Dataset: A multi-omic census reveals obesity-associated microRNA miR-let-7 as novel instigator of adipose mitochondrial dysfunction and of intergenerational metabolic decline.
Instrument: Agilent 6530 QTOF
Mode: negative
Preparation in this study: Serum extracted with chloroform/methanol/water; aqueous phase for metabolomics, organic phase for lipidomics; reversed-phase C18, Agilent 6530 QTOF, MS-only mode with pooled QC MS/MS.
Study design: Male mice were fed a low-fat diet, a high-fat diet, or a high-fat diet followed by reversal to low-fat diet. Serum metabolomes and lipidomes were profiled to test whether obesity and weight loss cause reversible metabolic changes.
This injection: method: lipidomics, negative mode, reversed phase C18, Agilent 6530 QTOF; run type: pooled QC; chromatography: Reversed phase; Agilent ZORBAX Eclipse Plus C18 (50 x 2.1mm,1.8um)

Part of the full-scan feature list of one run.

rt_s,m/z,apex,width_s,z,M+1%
722,179.056,1.5e3,6,-,-
722,769.006,1.3e3,6,-,-
722,504.129,1.1e3,16,-,-
722,240.981,2.0e3,4,-,-
722,121.033,1.5e3,5,-,-
722,139.005,1.4e3,4,-,-
722,403.120,1.1e3,13,-,-
723,469.206,2.1e3,5,-,-
723,134.047,1.2e3,15,-,-
723,294.176,1.2e3,7,-,-
723,732.999,1.1e3,5,-,-
723,531.011,1.5e3,5,-,-
723,160.060,1.2e3,10,-,-
724,529.009,1.5e3,4,-,-
724,353.206,1.5e3,18,-,-
724,170.008,1.3e3,5,-,-
724,383.013,1.3e3,24,-,-
724,895.005,1.1e3,46,-,-
724,285.028,1.1e3,4,-,-
725,374.995,2.2e3,20,-,-
725,423.122,1.6e3,12,-,-
725,611.017,1.5e3,4,-,-
726,283.032,3.2e3,45,-,-
726,225.996,1.6e3,8,-,-
726,171.096,1.2e3,7,-,-
726,467.005,1.1e3,6,-,-
726,663.032,1.8e3,45,-,-
726,309.177,1.6e3,4,-,-
727,198.975,2.0e3,62,-,-
727,382.132,1.5e3,22,-,-
727,745.023,1.5e3,10,-,-
727,859.013,1.4e3,113,-,-
727,827.013,1.3e3,6,-,-
727,547.017,1.2e3,76,-,-
727,888.998,1.1e3,76,-,-
727,101.001,2.9e3,21,-,-
727,531.003,1.9e3,4,-,-
727,581.035,1.9e3,8,-,-
727,896.992,1.2e3,45,-,-
728,469.205,2.2e3,6,-,-
728,221.000,1.5e3,25,-,-
728,303.000,1.2e3,19,-,-
728,233.030,1.2e3,12,-,-
728,997.006,1.2e3,36,-,-
728,775.014,1.1e3,7,-,-
728,217.122,2.3e3,12,-,-
728,356.966,1.8e3,155,-,-
728,155.029,1.7e3,7,-,-
728,401.132,1.3e3,5,-,-
728,469.268,1.2e3,3,-,-
729,113.072,2.7e3,4,-,-
729,319.230,1.7e3,33,-,-
729,297.081,1.4e3,10,-,-
729,930.985,1.2e3,45,-,-
729,650.990,1.2e3,8,-,-
729,440.998,2.1e3,105,-,-
730,155.001,2.6e3,19,-,-
730,489.287,1.3e3,10,-,-
730,303.003,1.1e3,4,-,-
730,101.018,1.7e3,3,-,-
730,415.306,1.4e3,30,-,-
730,1032.989,1.1e3,10,-,-
731,337.229,1.4e3,18,-,-
731,704.005,1.1e3,28,-,-
733,611.011,1.8e3,14,-,-
733,478.992,1.3e3,10,-,-
733,483.136,1.1e3,6,-,-
733,219.006,1.4e3,33,-,-
733,170.010,1.4e3,13,-,-
733,297.085,1.2e3,3,-,-
734,225.023,2.1e3,14,-,-
734,299.147,1.4e3,7,-,-
734,233.031,1.1e3,4,-,-
734,353.205,1.3e3,8,-,-
735,865.018,1.3e3,5,-,-
735,383.012,1.3e3,28,-,-
735,684.979,2.1e3,21,-,-
735,155.028,1.8e3,5,-,-
735,181.069,1.2e3,14,-,-
736,554.013,1.5e3,5,-,-
736,827.000,1.3e3,4,-,-
736,212.098,1.1e3,4,-,-
736,341.109,2.0e3,137,-,-
736,487.304,1.5e3,43,-,-
736,745.018,1.4e3,8,-,-
736,775.018,1.1e3,4,-,-
737,1043.041,1.5e3,7,-,-
737,256.238,1.4e3,2,-,-
737,139.010,1.3e3,8,-,-
737,768.997,1.2e3,6,-,-
737,531.008,1.8e3,37,-,-
737,620.028,1.2e3,16,-,-
738,449.011,1.6e3,18,-,-
738,198.978,2.0e3,5,-,-
738,465.014,1.3e3,15,-,-
738,303.003,1.2e3,10,-,-
739,225.996,1.9e3,26,-,-
739,352.215,1.3e3,11,-,-
739,949.010,1.3e3,34,-,-
739,142.115,1.3e3,3,-,-
739,930.979,1.3e3,2,-,-
739,991.002,1.1e3,17,-,-
739,593.020,2.3e3,107,-,-
739,202.030,1.4e3,4,-,-
739,478.988,1.3e3,14,-,-
739,538.022,1.2e3,10,-,-
739,270.090,1.1e3,7,-,-
740,225.022,2.3e3,8,-,-
740,560.992,1.6e3,107,-,-
740,441.000,1.6e3,4,-,-
740,423.130,1.4e3,18,-,-
740,895.010,1.2e3,5,-,-
740,467.005,1.1e3,21,-,-
740,551.220,1.8e3,9,-,-
740,622.005,1.2e3,10,-,-
740,297.081,1.1e3,8,-,-
741,198.040,1.1e3,9,-,-
741,469.201,2.4e3,13,-,-
741,827.011,1.2e3,18,-,-
742,198.974,1.9e3,4,-,-
743,307.028,2.3e3,33,-,-
743,693.010,1.6e3,22,-,-
743,309.172,1.5e3,8,-,-
743,958.979,1.4e3,36,-,-
743,711.019,1.3e3,12,-,-
743,650.995,1.2e3,14,-,-
743,814.995,1.2e3,9,-,-
744,219.006,1.3e3,8,-,-
744,233.030,1.2e3,13,-,-
744,1031.003,1.2e3,28,-,-
744,511.352,2.2e3,6,-,-
744,687.003,1.7e3,20,-,-
744,146.969,1.5e3,15,-,-
744,212.095,1.2e3,5,-,-
745,300.009,3.2e3,66,-,-
745,1037.025,1.9e3,3,-,-
745,170.008,1.3e3,9,-,-
745,198.978,1.7e3,4,-,-
745,745.024,1.4e3,16,-,-
745,1080.983,1.1e3,70,-,-
746,684.982,2.0e3,11,-,-
746,374.992,1.7e3,3,-,-
746,239.000,1.3e3,4,-,-
746,422.994,1.3e3,42,-,-
746,415.306,1.1e3,15,-,-
746,538.027,1.1e3,5,-,-
747,288.012,3.3e3,6,-,-
747,101.018,1.9e3,8,-,-
747,302.999,1.2e3,14,-,-
747,270.089,1.1e3,6,-,-
747,1125.039,1.1e3,22,-,-
747,353.208,1.5e3,8,-,-
747,1094.982,1.1e3,42,-,-
748,465.015,1.4e3,59,-,-
748,171.098,1.1e3,7,-,-
749,808.977,1.1e3,46,-,-
749,1060.999,1.1e3,59,-,-
749,478.990,1.4e3,30,-,-
750,288.026,3.2e3,5,-,-
750,181.066,1.3e3,17,-,-
750,657.017,1.2e3,25,-,-
750,469.206,2.3e3,8,-,-
750,299.141,1.4e3,9,-,-
750,353.210,1.3e3,5,-,-
751,146.969,1.3e3,7,-,-
751,100.999,2.4e3,6,-,-
751,217.121,2.0e3,10,-,-
752,611.006,1.9e3,31,-,-
752,113.072,2.9e3,7,-,-
752,159.076,2.4e3,3,-,-
752,238.998,1.6e3,28,-,-
752,464.135,1.6e3,77,-,-
752,745.028,1.3e3,13,-,-
753,469.200,2.4e3,5,-,-
753,274.963,1.3e3,20,-,-
753,486.986,1.1e3,4,-,-
753,356.962,1.3e3,4,-,-
753,198.043,1.1e3,8,-,-
753,241.215,1.1e3,19,-,-
754,382.135,1.4e3,14,-,-
754,711.017,1.3e3,8,-,-
754,422.131,2.4e3,17,-,-
754,499.036,2.2e3,153,-,-
754,128.035,1.3e3,32,-,-
755,179.058,1.7e3,24,-,-
755,421.158,1.3e3,25,-,-
755,895.009,1.2e3,13,-,-
755,365.029,2.7e3,163,-,-
755,212.096,1.4e3,9,-,-
755,174.001,1.3e3,35,-,-
755,303.002,1.2e3,4,-,-
755,146.973,1.1e3,12,-,-
756,240.097,2.5e3,71,-,-
756,446.979,2.5e3,7,-,-
756,799.030,1.1e3,18,-,-
756,374.026,1.1e3,8,-,-
756,609.996,1.2e3,69,-,-
756,997.009,1.2e3,14,-,-
756,857.011,1.2e3,9,-,-
757,469.202,2.5e3,13,-,-
757,739.011,1.2e3,14,-,-
757,181.070,1.1e3,9,-,-
757,489.296,1.1e3,5,-,-
757,947.022,1.1e3,44,-,-
758,155.005,2.8e3,3,-,-
758,307.029,2.3e3,13,-,-
758,253.032,2.2e3,54,-,-
758,139.006,1.4e3,42,-,-
758,307.997,1.6e3,3,-,-
758,775.009,1.3e3,23,-,-
758,363.249,1.1e3,23,-,-
758,227.203,1.1e3,4,-,-
759,560.991,1.3e3,24,-,-
759,202.030,1.3e3,13,-,-
759,1062.014,1.1e3,14,-,-
759,225.024,2.0e3,9,-,-
760,512.352,1.1e3,14,-,-
760,358.996,2.4e3,90,-,-
760,233.030,1.3e3,19,-,-
760,241.093,1.2e3,11,-,-
760,169.061,1.1e3,5,-,-
760,203.102,1.1e3,8,-,-
761,385.002,1.1e3,27,-,-
761,613.004,2.0e3,10,-,-
762,375.179,1.8e3,33,-,-
762,382.130,1.2e3,6,-,-
762,483.131,1.2e3,15,-,-
762,155.001,2.7e3,45,-,-
763,482.152,1.5e3,31,-,-
763,373.200,1.4e3,21,-,-
763,142.115,1.2e3,4,-,-
763,113.071,2.8e3,5,-,-
763,774.999,1.4e3,2,-,-
763,376.101,1.3e3,31,-,-
764,309.171,1.5e3,3,-,-
764,423.129,1.2e3,4,-,-
764,220.999,1.4e3,22,-,-
764,337.232,1.2e3,11,-,-
764,489.290,1.2e3,10,-,-
765,374.996,1.7e3,47,-,-
765,375.176,1.6e3,23,-,-
765,253.033,1.9e3,8,-,-
765,353.209,1.2e3,5,-,-
766,930.986,1.2e3,44,-,-
766,527.991,1.2e3,18,-,-
766,1012.989,1.2e3,35,-,-
767,529.013,2.0e3,3,-,-
767,146.969,1.6e3,11,-,-
767,363.248,1.4e3,25,-,-
767,410.314,1.1e3,55,-,-
767,895.013,1.3e3,18,-,-
768,308.001,1.8e3,47,-,-
768,217.122,1.8e3,4,-,-
768,203.100,1.4e3,6,-,-
768,800.019,1.3e3,15,-,-
768,693.008,1.8e3,18,-,-
768,381.166,1.3e3,6,-,-
768,1116.980,1.1e3,16,-,-
768,138.021,1.1e3,25,-,-
769,848.985,1.5e3,80,-,-
769,531.006,1.5e3,4,-,-
769,142.117,1.5e3,4,-,-
769,169.063,1.1e3,11,-,-
769,311.168,1.6e3,3,-,-
769,174.002,1.4e3,22,-,-
770,636.014,1.7e3,36,-,-
770,775.013,1.3e3,6,-,-
770,857.006,1.2e3,20,-,-
770,949.010,1.5e3,68,-,-
770,650.992,1.4e3,18,-,-
770,415.302,1.2e3,13,-,-
771,203.030,1.9e3,37,-,-
771,373.200,1.4e3,5,-,-
771,150.999,1.4e3,42,-,-
771,401.130,1.2e3,34,-,-
771,423.128,1.3e3,5,-,-
771,139.007,1.3e3,5,-,-
772,605.002,1.8e3,144,-,-
772,197.963,1.4e3,99,-,-
772,241.091,1.2e3,4,-,-
772,339.202,1.1e3,3,-,-
772,101.018,2.1e3,6,-,-
772,327.109,1.2e3,6,-,-
772,486.989,1.2e3,21,-,-
773,271.086,1.6e3,57,-,-
773,309.174,1.8e3,39,-,-
774,613.009,2.0e3,16,-,-
774,650.996,1.2e3,9,-,-
774,179.061,1.2e3,12,-,-
774,676.979,1.1e3,3,-,-
774,212.099,1.1e3,3,-,-
774,445.989,1.1e3,33,-,-
774,447.021,2.9e3,18,-,-
774,531.014,1.4e3,3,-,-
774,221.004,1.2e3,4,-,-
774,415.307,1.1e3,28,-,-
775,113.072,2.8e3,4,-,-
775,422.131,2.0e3,23,-,-
775,353.208,1.3e3,15,-,-
775,384.175,1.2e3,33,-,-
775,276.992,2.5e3,14,-,-
775,227.201,1.3e3,31,-,-
775,142.118,1.2e3,4,-,-
776,932.999,1.1e3,9,-,-
777,101.000,2.2e3,6,-,-
777,531.005,1.6e3,4,-,-
777,225.998,1.7e3,5,-,-
777,423.123,1.4e3,14,-,-
778,225.022,2.2e3,10,-,-
778,421.154,1.3e3,4,-,-
778,270.092,1.2e3,15,-,-
778,219.006,1.2e3,23,-,-
778,217.121,1.8e3,4,-,-
779,523.000,2.0e3,85,-,-
779,814.994,1.5e3,59,-,-
779,551.283,1.2e3,3,-,-
779,851.010,1.2e3,6,-,-
779,203.033,1.7e3,6,-,-
779,233.028,1.5e3,11,-,-
779,775.007,1.4e3,23,-,-
780,365.028,2.4e3,29,-,-
780,983.009,2.1e3,4,-,-
780,289.025,1.3e3,5,-,-
780,732.993,1.5e3,136,-,-
780,531.012,1.3e3,5,-,-
780,527.993,1.2e3,19,-,-
780,183.080,1.1e3,4,-,-
780,478.988,1.1e3,18,-,-
781,447.031,2.7e3,2,-,-
781,239.001,1.5e3,10,-,-
781,375.181,1.4e3,7,-,-
781,212.095,1.3e3,5,-,-
782,469.199,2.7e3,19,-,-
782,529.004,2.1e3,7,-,-
782,777.012,1.6e3,25,-,-
782,650.990,1.2e3,9,-,-
782,241.094,1.1e3,6,-,-
782,221.000,1.1e3,8,-,-
782,225.995,2.0e3,35,-,-
782,718.017,1.7e3,69,-,-
782,939.001,1.1e3,29,-,-
783,958.981,1.3e3,62,-,-
784,101.003,2.2e3,3,-,-
784,253.031,1.8e3,22,-,-
784,364.978,3.3e3,110,-,-
784,370.005,1.1e3,8,-,-
785,799.032,1.6e3,19,-,-
785,146.970,1.4e3,19,-,-
785,438.969,2.4e3,254,-,-
785,203.030,1.8e3,7,-,-
785,155.028,1.6e3,23,-,-
785,531.016,1.3e3,4,-,-
785,560.993,1.3e3,25,-,-
785,777.019,1.2e3,4,-,-
785,155.078,1.1e3,21,-,-
786,159.076,2.7e3,6,-,-
786,142.116,1.3e3,7,-,-
786,421.162,1.3e3,5,-,-
786,202.031,1.1e3,10,-,-
786,307.999,2.0e3,20,-,-
786,217.122,1.7e3,18,-,-
786,915.012,1.7e3,163,-,-
786,449.018,1.5e3,10,-,-
787,212.099,1.3e3,7,-,-
787,195.086,1.2e3,9,-,-
787,225.024,2.3e3,10,-,-
788,456.998,1.7e3,11,-,-
788,102.935,1.2e3,17,-,-
788,321.002,2.8e3,16,-,-
788,421.155,1.5e3,11,-,-
788,270.089,1.3e3,14,-,-
788,422.994,1.2e3,39,-,-
789,499.038,2.5e3,41,-,-
789,806.995,1.5e3,35,-,-
789,613.011,1.8e3,17,-,-
789,1080.987,1.2e3,24,-,-
789,404.992,1.1e3,16,-,-
790,303.002,1.2e3,49,-,-
790,311.165,1.7e3,29,-,-
790,301.007,1.4e3,77,-,-
791,693.005,2.1e3,21,-,-
791,609.994,1.4e3,35,-,-
791,1101.005,1.2e3,62,-,-
791,241.093,1.2e3,9,-,-
791,212.096,1.3e3,3,-,-
792,100.998,2.0e3,2,-,-
792,155.006,2.4e3,5,-,-
792,808.979,1.1e3,20,-,-
793,848.986,1.5e3,37,-,-
793,930.983,1.3e3,13,-,-
793,299.141,1.2e3,3,-,-
793,181.069,1.1e3,2,-,-
793,415.305,1.1e3,25,-,-
793,793.012,1.2e3,73,-,-
793,856.999,1.2e3,9,-,-
794,198.042,1.2e3,9,-,-
795,203.032,1.9e3,18,-,-
795,225.026,1.8e3,2,-,-
795,687.003,1.8e3,64,-,-
795,142.116,1.5e3,4,-,-
